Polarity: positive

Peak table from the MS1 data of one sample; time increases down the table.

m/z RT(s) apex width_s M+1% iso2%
130.969 10 8.3e1 8 - -
117.934 12 4.5e1 6 - -
130.967 13 9.7e1 32 - -
135.947 18 4.1e1 32 - -
145.932 19 5.0e1 28 - -
186.958 32 4.7e1 14 - -
118.944 32 4.0e1 26 - -
117.937 37 4.4e1 39 - -
112.114 40 6.2e1 5 - -
129.138 42 6.0e1 7 - -
269.946 43 7.7e1 4 - -
543.881 43 5.8e1 3 - -
255.942 43 5.7e1 3 - -
153.952 43 4.8e1 3 - -
524.903 43 1.3e2 3 - -
183.966 43 1.3e2 4 - -
526.904 43 1.2e2 3 52 -
412.924 43 1.2e2 4 - -
414.884 43 1.2e2 3 - -
149.955 43 1.2e2 4 - -
222.908 43 1.1e2 3 - -
398.906 43 1.1e2 3 - -
670.838 43 1.1e2 3 59 -
525.902 43 1.0e2 3 - -
541.884 43 1.0e2 4 - -
328.897 43 7.9e1 3 - -
558.860 43 7.7e1 3 - -
105.004 43 7.6e1 4 - -
239.970 43 7.4e1 4 - -
296.944 43 7.2e1 3 - -
528.890 43 7.2e1 3 - -
644.873 43 7.0e1 3 - -
444.876 43 6.2e1 4 - -
678.832 43 6.0e1 2 - -
452.881 43 6.0e1 2 - -
468.869 43 6.0e1 2 - -
613.888 43 4.6e1 3 - -
266.933 43 3.9e1 3 - -
566.846 43 3.7e1 3 - -
442.875 44 1.2e2 3 - -
